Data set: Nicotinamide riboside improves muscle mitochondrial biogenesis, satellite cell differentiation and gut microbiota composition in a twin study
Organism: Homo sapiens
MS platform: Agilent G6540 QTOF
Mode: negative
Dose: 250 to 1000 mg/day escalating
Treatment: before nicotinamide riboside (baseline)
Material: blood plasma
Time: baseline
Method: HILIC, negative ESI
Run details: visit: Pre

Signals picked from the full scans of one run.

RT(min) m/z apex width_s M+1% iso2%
3.26 588.998 9.2e2 5 - -
3.26 518.991 9.0e2 9 - -
3.27 268.990 1.2e3 6 - -
3.27 704.358 1.1e3 4 - -
3.27 778.287 1.1e3 4 - -
3.27 468.990 9.2e2 4 - -
3.36 449.002 1.0e3 7 - -
3.36 256.768 1.0e3 9 - -
3.36 398.991 9.7e2 4 - -
3.36 408.627 9.1e2 14 - -
3.36 460.996 9.0e2 4 - -
3.36 805.005 9.0e2 13 - -
3.37 601.000 1.3e3 10 - -
3.37 350.991 1.3e3 8 - -
3.37 630.998 1.3e3 24 - -
3.37 480.561 1.3e3 14 - -
3.37 482.561 1.2e3 14 - -
3.37 442.995 1.1e3 4 - -
3.37 582.996 1.1e3 20 - -
3.37 647.004 1.0e3 12 - -
3.37 630.424 1.0e3 13 - -
3.37 410.994 9.7e2 29 - -
3.37 777.005 9.0e2 45 - -
3.38 464.998 1.4e3 54 - -
3.38 112.896 1.4e3 6 - -
3.38 504.997 1.3e3 12 - -
3.38 418.991 1.3e3 5 - -
3.38 298.996 1.2e3 9 - -
3.38 516.996 1.2e3 21 - -
3.38 423.002 1.2e3 6 - -
3.38 160.842 1.1e3 17 - -
3.38 544.996 1.1e3 19 - -
3.38 721.006 1.0e3 21 - -
3.38 364.993 9.9e2 7 - -
3.38 584.998 9.8e2 6 - -
3.38 380.992 9.5e2 13 - -
3.38 767.003 9.3e2 32 - -
3.38 484.557 9.2e2 13 - -
3.39 258.765 1.4e3 17 - -
3.39 470.998 1.3e3 9 - -
3.39 664.998 1.3e3 18 - -
3.39 681.003 1.3e3 50 - -
3.39 1008.071 1.3e3 7 - -
3.39 366.995 1.3e3 37 - -
3.39 352.992 1.3e3 27 - -
3.39 1002.083 1.3e3 7 - -
3.39 580.998 1.3e3 21 - -
3.39 663.002 1.3e3 29 - -
3.39 430.996 1.3e3 39 - -
3.39 388.996 1.3e3 9 - -
3.39 428.998 1.2e3 6 - -
3.39 616.997 1.2e3 10 - -
3.39 294.983 1.2e3 7 - -
3.39 530.997 1.2e3 33 - -
3.39 632.421 1.2e3 9 - -
3.39 556.491 1.2e3 12 88 -
3.39 493.000 1.1e3 24 - -
3.39 632.995 1.1e3 4 - -
3.39 622.993 1.1e3 4 - -
3.39 545.006 1.1e3 7 - -
3.39 320.986 1.1e3 4 - -
3.39 737.005 1.0e3 34 - -
3.39 290.992 1.0e3 6 - -
3.39 661.000 1.0e3 8 - -
3.39 537.002 1.0e3 15 - -
3.39 716.996 9.8e2 5 - -
3.39 741.000 9.2e2 13 - -
3.39 746.997 8.9e2 8 - -
3.39 957.977 8.8e2 12 - -
3.40 322.992 1.4e3 20 - -
3.40 374.988 1.4e3 6 - -
3.40 1004.081 1.4e3 6 - -
3.40 599.000 1.3e3 30 - -
3.40 508.994 1.3e3 24 - -
3.40 296.997 1.3e3 20 - -
3.40 306.999 1.3e3 7 - -
3.40 731.002 1.2e3 22 - -
3.40 795.004 1.2e3 46 - -
3.40 260.762 1.2e3 13 - -
3.40 713.002 1.2e3 37 - -
3.40 689.000 1.1e3 53 - -
3.40 677.003 1.1e3 33 - -
3.40 706.354 1.1e3 9 - -
3.40 654.999 1.1e3 40 - -
3.40 512.999 1.1e3 11 - -
3.40 578.996 1.0e3 7 - -
3.40 528.999 9.7e2 6 - -
3.40 956.993 9.3e2 13 - -
3.41 550.998 1.4e3 24 - -
3.41 540.998 1.4e3 9 - -
3.41 362.996 1.2e3 7 - -
3.41 482.998 1.2e3 20 - -
3.41 667.000 1.2e3 67 - -
3.41 558.489 1.2e3 9 - -
3.41 338.998 1.2e3 7 - -
3.41 252.995 1.2e3 10 - -
3.41 757.001 1.1e3 18 - -
3.41 450.992 1.1e3 15 - -
3.41 250.992 1.1e3 9 - -
3.41 342.987 1.0e3 5 - -
3.41 709.003 1.0e3 32 - -
3.41 452.990 1.0e3 7 - -
3.41 274.995 9.5e2 7 - -
3.41 691.006 9.5e2 10 - -
3.41 727.005 9.2e2 16 - -
3.41 162.982 9.2e2 7 - -
3.41 869.005 9.2e2 48 - -
3.42 587.000 1.4e3 46 - -
3.42 494.993 1.4e3 24 - -
3.42 383.000 1.3e3 8 - -
3.42 300.994 1.3e3 26 - -
3.42 436.991 1.3e3 4 - -
3.42 456.994 1.3e3 12 - -
3.42 414.998 1.3e3 39 - -
3.42 502.997 1.3e3 13 - -
3.42 651.000 1.2e3 23 - -
3.42 520.997 1.2e3 19 - -
3.42 524.997 1.2e3 69 - -
3.42 653.001 1.1e3 74 - -
3.42 284.997 1.1e3 10 - -
3.42 372.996 1.1e3 3 - -
3.42 621.004 1.1e3 8 - -
3.42 735.006 1.1e3 7 - -
3.42 555.001 1.1e3 9 - -
3.42 402.994 1.0e3 11 - -
3.42 349.002 1.0e3 8 - -
3.42 633.003 9.8e2 4 - -
3.42 648.998 9.7e2 15 - -
3.42 723.005 9.5e2 10 - -
3.42 729.003 9.2e2 22 - -
3.42 192.991 8.9e2 10 - -
3.42 679.008 8.9e2 4 - -
3.43 434.996 1.4e3 37 - -
3.43 368.992 1.4e3 8 - -
3.43 378.994 1.3e3 5 - -
3.43 628.999 1.2e3 34 - -
3.43 330.700 1.2e3 12 - -
3.43 478.997 1.2e3 39 - -
3.43 597.002 1.2e3 24 - -
3.43 546.999 1.1e3 12 - -
3.43 697.004 1.1e3 67 - -
3.43 254.989 1.0e3 26 - -
3.43 184.832 9.9e2 12 - -
3.43 847.007 9.2e2 17 - -
3.43 720.995 8.9e2 9 - -
3.44 394.989 1.4e3 10 - -
3.44 454.996 1.4e3 8 - -
3.44 396.996 1.4e3 16 - -
3.44 256.987 1.4e3 10 - -
3.44 468.997 1.3e3 11 - -
3.44 496.997 1.3e3 10 - -
3.44 400.997 1.2e3 9 - -
3.44 240.992 8.9e2 10 - -
3.44 769.007 8.9e2 13 - -
3.45 426.990 1.4e3 4 - -
3.45 448.994 1.4e3 12 - -
3.45 399.001 1.2e3 7 - -
3.45 460.995 1.1e3 14 - -
3.45 594.999 1.1e3 9 - -
3.46 672.999 1.2e3 32 - -
3.46 565.001 1.2e3 21 - -
3.46 615.002 1.0e3 26 - -
3.46 715.005 9.5e2 17 - -
3.46 859.010 8.9e2 15 - -
3.47 538.998 1.3e3 20 - -
3.47 476.991 1.2e3 21 - -
3.47 228.992 1.1e3 11 - -
3.47 579.004 1.0e3 7 - -
3.47 659.000 1.0e3 17 - -
3.47 835.007 9.3e2 17 - -
3.48 606.998 1.3e3 11 - -
3.48 306.995 1.3e3 9 - -
3.48 611.000 1.2e3 26 - -
3.48 420.997 1.2e3 10 - -
3.48 446.993 1.1e3 13 - -
3.48 492.994 1.1e3 7 - -
3.48 642.997 1.0e3 15 - -
3.48 819.001 9.3e2 26 - -
3.48 845.008 8.9e2 12 - -
3.48 785.001 8.8e2 31 - -
3.49 392.995 1.1e3 11 - -
3.49 602.996 1.0e3 26 - -
3.49 336.995 1.0e3 7 - -
3.49 782.998 9.2e2 9 - -
3.49 797.007 8.8e2 6 - -
3.50 320.994 1.1e3 15 - -
3.50 632.999 1.1e3 42 - -
3.50 699.000 1.0e3 23 - -
3.50 656.999 9.6e2 15 - -
3.51 332.996 1.4e3 18 - -
3.51 262.994 1.2e3 42 - -
3.51 304.994 1.1e3 13 - -
3.51 765.009 9.9e2 20 - -
3.51 627.001 9.1e2 13 - -
3.52 461.001 1.2e3 11 - -
3.52 453.000 1.1e3 7 - -
3.52 442.992 1.1e3 5 - -
3.52 510.995 1.0e3 18 - -
3.52 342.993 9.8e2 9 - -
3.52 593.000 9.7e2 11 - -
